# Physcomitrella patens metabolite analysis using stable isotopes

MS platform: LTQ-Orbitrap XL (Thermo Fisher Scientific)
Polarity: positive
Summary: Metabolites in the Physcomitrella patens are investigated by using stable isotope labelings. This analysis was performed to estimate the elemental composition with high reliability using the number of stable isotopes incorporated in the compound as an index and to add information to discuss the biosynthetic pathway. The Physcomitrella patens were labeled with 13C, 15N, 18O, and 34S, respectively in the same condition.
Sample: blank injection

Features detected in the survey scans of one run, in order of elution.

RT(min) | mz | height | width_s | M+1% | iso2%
19.45 | 195.083 | 7.6e3 | 34 | - | -
19.49 | 430.265 | 1.2e4 | 24 | - | -
19.49 | 195.091 | 1.1e4 | 81 | - | -
19.49 | 492.302 | 5.1e3 | 13 | - | -
19.49 | 182.982 | 4.9e3 | 50 | - | -
19.54 | 245.161 | 1.2e4 | 10 | - | -
19.54 | 152.017 | 5.3e3 | 26 | - | -
19.54 | 131.162 | 4.6e3 | 34 | - | -
19.54 | 152.477 | 3.3e3 | 200 | - | -
19.54 | 786.253 | 3.2e3 | 91 | - | -
19.58 | 209.048 | 1.5e4 | 8 | - | -
19.58 | 283.043 | 8.0e3 | 50 | - | -
19.58 | 353.023 | 7.3e3 | 42 | - | -
19.58 | 268.061 | 7.1e3 | 16 | - | -
19.58 | 217.956 | 6.4e3 | 18 | - | -
19.58 | 184.082 | 5.0e3 | 238 | - | -
19.58 | 227.035 | 3.7e3 | 10 | - | -
19.67 | 171.993 | 4.1e3 | 401 | - | -
19.67 | 195.095 | 3.9e3 | 29 | - | -
19.76 | 173.117 | 3.3e3 | 319 | - | -
19.80 | 182.988 | 4.8e3 | 13 | - | -
19.84 | 248.186 | 3.3e3 | 39 | - | -
19.84 | 376.039 | 3.3e3 | 16 | - | -
19.97 | 195.092 | 1.1e4 | 23 | - | -
19.97 | 195.084 | 1.1e4 | 44 | - | -
19.97 | 110.522 | 4.2e3 | 41 | - | -
20.02 | 152.017 | 6.2e3 | 44 | - | -
20.02 | 536.328 | 4.7e3 | 18 | - | -
20.02 | 217.956 | 3.7e3 | 34 | - | -
20.06 | 280.175 | 3.7e3 | 47 | - | -
20.10 | 227.150 | 1.3e4 | 10 | - | -
20.10 | 474.291 | 1.1e4 | 10 | - | -
20.15 | 187.957 | 4.4e3 | 57 | - | -
20.15 | 143.039 | 4.3e3 | 181 | - | -
20.28 | 376.039 | 3.8e3 | 31 | - | -
20.28 | 133.086 | 3.2e3 | 185 | - | -
20.32 | 402.119 | 6.2e3 | 135 | - | -
20.32 | 116.524 | 3.9e3 | 21 | - | -
20.36 | 210.170 | 1.3e4 | 34 | - | -
20.36 | 308.996 | 6.6e3 | 290 | - | -
20.36 | 197.980 | 5.3e3 | 967 | - | -
20.36 | 578.427 | 3.2e3 | 21 | - | -
20.40 | 128.951 | 7.6e3 | 480 | - | -
20.40 | 159.965 | 5.4e3 | 99 | - | -
20.45 | 580.354 | 5.0e3 | 16 | - | -
20.49 | 195.096 | 3.9e3 | 28 | - | -
20.53 | 195.101 | 3.4e3 | 104 | - | -
20.53 | 342.300 | 3.3e3 | 420 | - | -
20.62 | 518.317 | 8.8e3 | 10 | - | -
20.66 | 279.180 | 3.9e3 | 412 | - | -
20.66 | 260.149 | 3.4e3 | 83 | - | -
20.75 | 232.169 | 4.1e3 | 402 | - | -
20.79 | 320.030 | 6.0e3 | 34 | - | -
20.79 | 287.149 | 3.8e3 | 80 | - | -
20.79 | 178.009 | 3.4e3 | 70 | - | -
20.84 | 176.972 | 5.1e3 | 124 | - | -
20.84 | 300.217 | 4.9e3 | 10 | - | -
20.84 | 197.993 | 4.5e3 | 338 | - | -
20.84 | 333.210 | 4.2e3 | 36 | - | -
20.92 | 834.237 | 6.7e3 | 456 | - | -
20.92 | 116.524 | 3.8e3 | 23 | - | -
20.97 | 195.092 | 7.3e3 | 28 | - | -
21.01 | 195.083 | 5.9e3 | 39 | - | -
21.01 | 228.986 | 3.5e3 | 47 | - | -
21.05 | 232.154 | 9.4e3 | 44 | - | -
21.05 | 152.017 | 7.8e3 | 60 | - | -
21.05 | 266.980 | 3.3e3 | 290 | - | -
21.09 | 305.003 | 6.9e3 | 262 | - | -
21.14 | 392.228 | 3.2e3 | 106 | - | -
21.18 | 547.332 | 1.5e4 | 10 | - | -
21.18 | 906.259 | 7.1e3 | 388 | - | -
21.18 | 227.128 | 6.3e3 | 39 | - | -
21.18 | 195.096 | 3.9e3 | 36 | - | -
21.18 | 384.020 | 3.9e3 | 186 | - | -
21.18 | 110.522 | 3.8e3 | 34 | - | -
21.22 | 200.991 | 3.9e3 | 135 | - | -
21.22 | 556.173 | 3.5e3 | 83 | - | -
21.27 | 276.180 | 1.2e4 | 10 | - | -
21.27 | 195.094 | 5.1e3 | 98 | - | -
21.27 | 262.201 | 3.5e3 | 26 | - | -
21.35 | 387.014 | 1.2e4 | 191 | - | -
21.40 | 237.019 | 1.6e4 | 444 | - | -
21.40 | 129.127 | 4.6e3 | 13 | - | -
21.44 | 320.207 | 1.1e4 | 124 | - | -
21.44 | 338.066 | 3.5e3 | 302 | - | -
21.44 | 274.159 | 3.4e3 | 98 | - | -
21.53 | 183.101 | 7.5e3 | 59 | - | -
21.53 | 388.012 | 7.3e3 | 145 | - | -
21.53 | 195.082 | 6.1e3 | 62 | - | -
21.53 | 190.995 | 3.3e3 | 41 | - | -
21.53 | 152.477 | 3.2e3 | 83 | - | -
21.57 | 246.170 | 1.6e4 | 28 | 13 | -
21.57 | 302.160 | 4.5e3 | 23 | - | -
21.57 | 350.988 | 3.8e3 | 121 | - | -
21.57 | 263.980 | 3.3e3 | 109 | - | -
21.57 | 282.227 | 3.2e3 | 163 | - | -
21.61 | 376.233 | 1.0e4 | 21 | - | -
21.61 | 201.112 | 4.2e3 | 28 | - | -
21.61 | 150.048 | 4.2e3 | 163 | - | -
21.66 | 150.044 | 8.8e3 | 332 | - | -
21.66 | 291.975 | 5.7e3 | 230 | - | -
21.66 | 151.042 | 5.4e3 | 285 | - | -
21.70 | 307.999 | 1.0e4 | 378 | - | -
21.70 | 303.020 | 8.1e3 | 462 | - | -
21.70 | 234.133 | 7.4e3 | 21 | - | -
21.70 | 330.227 | 4.9e3 | 13 | - | -
21.70 | 191.071 | 3.3e3 | 189 | - | -
21.74 | 304.212 | 1.4e4 | 21 | - | -
21.74 | 265.104 | 1.4e4 | 564 | - | -
21.74 | 406.924 | 1.4e4 | 414 | - | -
21.74 | 832.241 | 1.3e4 | 685 | - | -
21.74 | 250.990 | 8.8e3 | 13 | - | -
21.74 | 191.953 | 6.7e3 | 23 | - | -
21.74 | 233.980 | 6.3e3 | 16 | - | -
21.74 | 110.522 | 5.6e3 | 57 | - | -
21.74 | 217.956 | 5.4e3 | 18 | - | -
21.74 | 325.009 | 4.9e3 | 62 | - | -
21.74 | 178.027 | 4.6e3 | 18 | - | -
21.74 | 325.069 | 3.4e3 | 18 | - | -
21.74 | 274.006 | 3.2e3 | 13 | - | -
21.78 | 758.222 | 7.4e3 | 671 | - | -
21.78 | 157.086 | 3.6e3 | 167 | - | -
21.83 | 416.249 | 6.5e3 | 10 | - | -
21.83 | 266.972 | 3.9e3 | 288 | - | -
21.83 | 333.103 | 3.8e3 | 218 | - | -
21.87 | 195.091 | 1.2e4 | 70 | - | -
21.87 | 152.017 | 7.0e3 | 64 | - | -
21.91 | 195.084 | 1.1e4 | 34 | - | -
21.91 | 245.138 | 5.8e3 | 16 | - | -
21.91 | 293.196 | 5.3e3 | 332 | - | -
21.91 | 161.469 | 3.7e3 | 228 | - | -
21.96 | 296.206 | 4.6e3 | 126 | - | -
21.96 | 578.364 | 3.9e3 | 18 | - | -
21.96 | 231.159 | 3.7e3 | 183 | - | -
22.00 | 298.967 | 4.0e3 | 254 | - | -
22.00 | 276.217 | 4.0e3 | 44 | - | -
22.09 | 578.247 | 3.2e3 | 18 | - | -
22.13 | 304.017 | 5.8e3 | 212 | - | -
22.17 | 833.241 | 9.4e3 | 671 | - | -
22.17 | 179.064 | 7.8e3 | 718 | - | -
22.17 | 260.993 | 4.5e3 | 446 | - | -
22.17 | 331.321 | 4.5e3 | 291 | - | -
22.17 | 200.978 | 4.4e3 | 59 | - | -
22.17 | 377.970 | 4.3e3 | 194 | - | -
22.17 | 555.175 | 3.7e3 | 346 | - | -
22.22 | 283.024 | 1.3e4 | 402 | - | -
22.22 | 195.092 | 8.2e3 | 36 | - | -
22.22 | 273.133 | 4.8e3 | 26 | - | -
22.26 | 696.437 | 9.4e3 | 10 | - | -
22.26 | 276.180 | 6.6e3 | 67 | - | -
22.26 | 198.122 | 5.4e3 | 147 | - | -
22.26 | 306.227 | 3.4e3 | 31 | - | -
22.30 | 200.996 | 1.2e4 | 93 | - | -
22.30 | 184.933 | 1.0e4 | 434 | - | -
22.30 | 184.003 | 9.3e3 | 988 | - | -
22.30 | 260.185 | 6.0e3 | 70 | - | -
22.30 | 128.107 | 4.2e3 | 272 | - | -
22.30 | 368.264 | 3.4e3 | 142 | - | -
22.34 | 116.524 | 3.4e3 | 75 | - | -
22.34 | 200.033 | 3.3e3 | 258 | - | -
22.34 | 223.154 | 3.2e3 | 466 | - | -
22.39 | 376.233 | 1.7e4 | 54 | 20 | -
22.39 | 304.175 | 1.4e4 | 173 | - | -
22.43 | 138.995 | 4.8e3 | 404 | - | -
22.43 | 200.991 | 4.2e3 | 54 | - | -
22.43 | 228.986 | 3.4e3 | 82 | - | -
22.47 | 110.522 | 4.4e3 | 44 | - | -
22.56 | 292.212 | 7.4e3 | 46 | - | -
22.60 | 240.123 | 8.2e3 | 10 | - | -
22.60 | 233.979 | 7.4e3 | 26 | - | -
22.60 | 178.027 | 3.8e3 | 44 | - | -
22.60 | 152.477 | 3.4e3 | 31 | - | -
22.60 | 306.264 | 3.4e3 | 784 | - | -
22.64 | 241.002 | 4.8e3 | 1088 | - | -
22.64 | 217.956 | 3.9e3 | 46 | - | -
22.64 | 232.021 | 3.4e3 | 21 | - | -
22.69 | 195.084 | 9.4e3 | 33 | - | -
22.69 | 907.260 | 5.1e3 | 448 | 78 | -
22.69 | 300.024 | 4.8e3 | 223 | - | -
22.69 | 223.067 | 4.1e3 | 13 | - | -
22.69 | 450.288 | 3.8e3 | 140 | - | -
22.77 | 198.119 | 5.0e3 | 36 | - | -
22.77 | 816.214 | 3.3e3 | 615 | - | -
22.77 | 224.988 | 3.2e3 | 321 | - | -
22.77 | 354.248 | 3.2e3 | 295 | - | -
22.81 | 504.301 | 5.6e3 | 10 | - | -
22.86 | 390.248 | 8.9e3 | 31 | - | -
22.86 | 759.221 | 4.4e3 | 210 | - | -
22.90 | 464.358 | 4.3e3 | 503 | - | -
22.94 | 200.978 | 3.4e3 | 54 | - | -
22.99 | 200.991 | 3.4e3 | 21 | - | -
23.03 | 278.159 | 7.6e3 | 23 | - | -
23.03 | 152.017 | 5.4e3 | 41 | - | -
23.12 | 366.176 | 5.2e3 | 18 | - | -
23.12 | 158.096 | 3.4e3 | 57 | - | -
23.16 | 336.238 | 9.1e3 | 21 | - | -
23.16 | 260.149 | 4.2e3 | 164 | - | -
23.20 | 223.067 | 5.6e3 | 28 | - | -
23.20 | 577.951 | 3.8e3 | 31 | - | -
23.25 | 270.042 | 6.0e3 | 13 | - | -
23.25 | 419.087 | 3.7e3 | 28 | - | -
23.29 | 110.522 | 4.4e3 | 28 | - | -
23.29 | 278.196 | 4.3e3 | 156 | - | -
23.33 | 480.157 | 3.2e3 | 268 | - | -
23.42 | 195.091 | 7.1e3 | 36 | - | -
23.42 | 292.175 | 3.8e3 | 134 | - | -
23.46 | 190.995 | 3.7e3 | 55 | - | -
23.50 | 195.084 | 1.5e4 | 23 | - | -
23.50 | 467.301 | 9.1e3 | 7 | - | -
23.54 | 228.196 | 5.5e3 | 12 | - | -
23.54 | 209.117 | 4.8e3 | 13 | - | -
23.58 | 306.227 | 1.1e4 | 13 | - | -
23.58 | 320.243 | 4.1e3 | 23 | - | -
23.58 | 578.182 | 4.0e3 | 52 | - | -
23.58 | 267.159 | 3.5e3 | 196 | - | -
23.58 | 255.159 | 3.5e3 | 256 | - | -
23.62 | 307.194 | 4.3e3 | 25 | - | -
23.62 | 159.962 | 3.4e3 | 627 | - | -
23.71 | 489.314 | 9.4e3 | 10 | - | -
23.71 | 336.201 | 6.9e3 | 114 | - | -
23.71 | 226.159 | 3.7e3 | 486 | - | -
23.71 | 241.143 | 3.6e3 | 220 | - | -
23.71 | 195.078 | 3.6e3 | 72 | - | -
23.71 | 301.164 | 3.2e3 | 15 | - | -
23.75 | 195.082 | 8.5e3 | 13 | - | -
23.75 | 289.237 | 4.9e3 | 556 | - | -
23.75 | 365.236 | 4.4e3 | 52 | - | -
23.75 | 223.057 | 3.9e3 | 46 | - | -
23.75 | 195.096 | 3.3e3 | 62 | - | -
23.79 | 155.106 | 6.5e3 | 45 | - | -
23.79 | 182.988 | 3.6e3 | 28 | - | -
23.79 | 199.133 | 3.4e3 | 375 | - | -
23.83 | 116.524 | 3.3e3 | 86 | - | -
23.88 | 511.327 | 7.8e3 | 10 | - | -
23.88 | 410.301 | 6.0e3 | 22 | - | -
23.88 | 266.160 | 4.5e3 | 30 | - | -
24.00 | 122.964 | 1.0e4 | 575 | - | -
24.00 | 198.907 | 5.2e3 | 361 | - | -
24.00 | 102.128 | 3.4e3 | 224 | - | -
24.04 | 430.243 | 1.9e4 | 10 | - | -
24.04 | 288.180 | 1.2e4 | 141 | - | -
24.04 | 297.246 | 3.4e3 | 27 | - | -
24.04 | 249.169 | 3.2e3 | 169 | - | -
24.08 | 161.469 | 3.6e3 | 50 | - | -
24.12 | 213.112 | 5.4e3 | 44 | - | -
24.21 | 258.170 | 8.1e3 | 30 | - | -
24.21 | 110.008 | 3.9e3 | 157 | - | -
24.21 | 578.247 | 3.5e3 | 35 | - | -
24.25 | 198.116 | 5.4e3 | 67 | - | -
24.25 | 178.009 | 3.5e3 | 415 | - | -
24.25 | 376.196 | 3.2e3 | 155 | - | -
24.25 | 280.175 | 3.2e3 | 98 | - | -
24.29 | 174.128 | 9.6e3 | 817 | - | -
24.29 | 196.909 | 4.9e3 | 83 | - | -
24.33 | 225.987 | 3.5e3 | 123 | - | -
24.37 | 200.991 | 3.5e3 | 144 | - | -
24.41 | 152.017 | 6.7e3 | 75 | - | -
24.41 | 283.983 | 4.2e3 | 96 | - | -
24.41 | 578.110 | 3.9e3 | 30 | - | -
24.41 | 289.164 | 3.2e3 | 15 | - | -
24.41 | 197.092 | 3.2e3 | 261 | - | -
24.41 | 202.011 | 3.2e3 | 67 | - | -
24.45 | 202.143 | 1.4e4 | 12 | - | -
24.45 | 271.154 | 3.2e3 | 82 | - | -
24.49 | 247.201 | 1.5e4 | 10 | - | -
24.54 | 314.196 | 6.2e3 | 27 | - | -
24.54 | 188.634 | 3.9e3 | 480 | - | -
24.54 | 195.100 | 3.3e3 | 49 | - | -
24.62 | 198.116 | 5.7e3 | 30 | - | -
24.62 | 324.201 | 5.5e3 | 35 | - | -
24.62 | 290.232 | 5.4e3 | 12 | - | -
24.62 | 378.212 | 4.9e3 | 37 | - | -
24.70 | 102.034 | 5.8e3 | 114 | - | -
24.70 | 322.222 | 5.5e3 | 32 | - | -
24.74 | 308.206 | 1.2e4 | 20 | - | -
24.74 | 577.881 | 3.8e3 | 15 | - | -
24.74 | 436.290 | 3.4e3 | 74 | - | -
24.82 | 188.628 | 3.8e3 | 655 | - | -
24.87 | 264.180 | 3.7e3 | 224 | - | -
24.87 | 188.642 | 3.6e3 | 272 | - | -
24.90 | 380.228 | 6.5e3 | 135 | - | -
24.90 | 110.522 | 5.8e3 | 35 | - | -
24.90 | 198.113 | 5.4e3 | 54 | - | -
24.90 | 223.070 | 4.6e3 | 37 | - | -
24.90 | 267.159 | 3.3e3 | 56 | - | -
24.95 | 272.185 | 8.9e3 | 22 | - | -
24.95 | 279.004 | 3.7e3 | 32 | - | -
24.95 | 200.978 | 3.5e3 | 29 | - | -
25.03 | 195.083 | 7.8e3 | 20 | - | -
25.03 | 223.058 | 6.5e3 | 24 | - | -
25.03 | 316.175 | 4.8e3 | 24 | - | -
25.03 | 233.983 | 3.9e3 | 15 | - | -
25.03 | 141.091 | 3.7e3 | 313 | - | -
25.03 | 241.180 | 3.4e3 | 39 | - | -
25.03 | 224.011 | 3.3e3 | 123 | - | -
25.07 | 431.080 | 8.1e3 | 148 | - | -
25.07 | 310.222 | 6.5e3 | 139 | - | -
25.07 | 286.201 | 3.9e3 | 203 | - | -
25.11 | 152.017 | 7.2e3 | 56 | - | -
25.11 | 244.190 | 6.1e3 | 24 | - | -
25.11 | 364.342 | 3.6e3 | 522 | - | -
25.15 | 110.521 | 5.8e3 | 15 | - | -
25.19 | 266.196 | 6.2e3 | 44 | - | -
25.19 | 412.317 | 3.7e3 | 17 | - | -
25.19 | 188.620 | 3.5e3 | 923 | - | -
25.19 | 380.264 | 3.3e3 | 54 | - | -
25.19 | 239.164 | 3.2e3 | 142 | - | -
25.23 | 394.306 | 7.4e3 | 19 | - | -
25.23 | 321.166 | 4.2e3 | 139 | - | -
25.27 | 364.269 | 7.4e3 | 17 | - | -
25.27 | 802.439 | 6.9e3 | 10 | - | -
25.27 | 112.018 | 6.2e3 | 91 | - | -
25.27 | 478.279 | 5.6e3 | 12 | - | -
25.27 | 552.111 | 3.7e3 | 15 | - | -
25.31 | 195.083 | 8.1e3 | 44 | - | -
25.31 | 223.058 | 7.2e3 | 64 | - | -
25.31 | 290.232 | 6.4e3 | 15 | - | -
25.31 | 227.164 | 6.2e3 | 15 | - | -
25.31 | 109.022 | 4.0e3 | 74 | - | -
25.31 | 266.159 | 3.9e3 | 32 | - | -
25.48 | 186.930 | 6.2e3 | 358 | - | -
25.56 | 476.138 | 3.4e3 | 32 | - | -
25.56 | 150.048 | 3.2e3 | 71 | - | -
25.60 | 207.029 | 3.9e3 | 51 | - | -
25.60 | 578.083 | 3.9e3 | 61 | - | -
25.64 | 343.206 | 1.4e4 | 10 | - | -
25.64 | 802.439 | 1.3e4 | 17 | - | -
25.64 | 119.014 | 1.3e4 | 495 | - | -
25.64 | 228.159 | 4.0e3 | 12 | - | -
25.64 | 378.357 | 3.4e3 | 110 | - | -
25.72 | 460.034 | 8.0e3 | 148 | - | -
25.72 | 300.217 | 3.4e3 | 44 | - | -
25.77 | 577.983 | 3.6e3 | 25 | - | -
25.85 | 211.133 | 5.3e3 | 59 | - | -
25.85 | 240.123 | 5.1e3 | 12 | - | -
25.89 | 272.149 | 3.7e3 | 37 | - | -
25.93 | 195.084 | 1.5e4 | 19 | - | -
25.93 | 223.067 | 1.1e4 | 78 | - | -
25.93 | 376.269 | 4.5e3 | 51 | - | -
25.93 | 352.269 | 4.1e3 | 27 | - | -
25.97 | 130.008 | 1.1e4 | 763 | - | -
25.97 | 314.196 | 1.1e4 | 29 | - | -
25.97 | 368.228 | 8.1e3 | 54 | - | -
25.97 | 200.978 | 3.3e3 | 112 | - | -
26.01 | 284.058 | 6.9e3 | 12 | - | -
26.01 | 171.101 | 4.4e3 | 49 | - | -
26.01 | 328.212 | 3.3e3 | 71 | - | -
26.01 | 490.301 | 3.2e3 | 32 | - | -
26.05 | 300.180 | 1.6e4 | 42 | - | -
26.05 | 229.143 | 3.7e3 | 162 | - | -
26.05 | 157.122 | 3.3e3 | 15 | - | -
26.09 | 195.091 | 7.9e3 | 44 | - | -
26.09 | 190.995 | 5.2e3 | 65 | - | -
26.09 | 201.993 | 3.4e3 | 764 | - | -
26.13 | 201.112 | 3.8e3 | 54 | - | -
26.13 | 230.984 | 3.5e3 | 32 | - | -
26.21 | 111.020 | 1.5e4 | 307 | - | -
26.21 | 248.164 | 3.7e3 | 41 | - | -
26.25 | 110.522 | 5.5e3 | 58 | - | -
26.25 | 347.225 | 3.7e3 | 27 | - | -
26.33 | 362.217 | 1.6e4 | 218 | - | -
26.33 | 368.264 | 4.1e3 | 150 | - | -
26.33 | 195.079 | 3.6e3 | 32 | - | -
26.33 | 145.035 | 3.5e3 | 109 | - | -
26.33 | 150.058 | 3.5e3 | 75 | - | -
26.37 | 180.159 | 1.6e4 | 12 | - | -
26.42 | 107.070 | 1.3e4 | 12 | - | -
26.42 | 448.272 | 7.8e3 | 59 | - | -
26.42 | 347.085 | 5.9e3 | 174 | - | -
26.42 | 382.243 | 5.8e3 | 41 | - | -
26.42 | 862.269 | 4.5e3 | 186 | - | -
26.42 | 334.186 | 4.4e3 | 156 | - | -
26.42 | 225.987 | 3.7e3 | 44 | - | -
26.42 | 239.983 | 3.5e3 | 417 | - | -
26.46 | 480.157 | 3.7e3 | 168 | - | -
26.46 | 336.012 | 3.7e3 | 39 | - | -
26.50 | 281.247 | 3.3e3 | 82 | - | -
26.58 | 195.094 | 3.7e3 | 54 | - | -
26.62 | 378.357 | 3.3e3 | 22 | - | -
26.66 | 274.165 | 6.5e3 | 34 | - | -
26.66 | 311.037 | 3.5e3 | 61 | - | -
26.70 | 354.285 | 1.1e4 | 56 | 18 | -
26.70 | 309.227 | 9.5e3 | 56 | - | -
26.70 | 422.238 | 5.3e3 | 34 | - | -
26.70 | 303.199 | 5.1e3 | 41 | - | -
26.70 | 326.253 | 4.6e3 | 78 | - | -
26.70 | 340.999 | 3.3e3 | 75 | - | -
26.74 | 257.138 | 4.2e3 | 77 | - | -
26.74 | 110.008 | 3.3e3 | 66 | - | -
26.78 | 260.089 | 4.9e3 | 99 | - | -
26.78 | 137.132 | 3.6e3 | 60 | - | -
26.82 | 197.992 | 3.2e3 | 66 | - | -
26.86 | 171.034 | 1.2e4 | 433 | - | -
26.86 | 280.212 | 6.9e3 | 34 | - | -
26.86 | 116.524 | 3.2e3 | 107 | - | -
27.02 | 436.309 | 1.5e4 | 89 | - | -
27.02 | 350.217 | 1.1e4 | 274 | - | -
27.02 | 803.443 | 9.7e3 | 7 | - | -
27.02 | 355.230 | 8.3e3 | 107 | - | -
27.02 | 334.295 | 6.5e3 | 257 | - | -
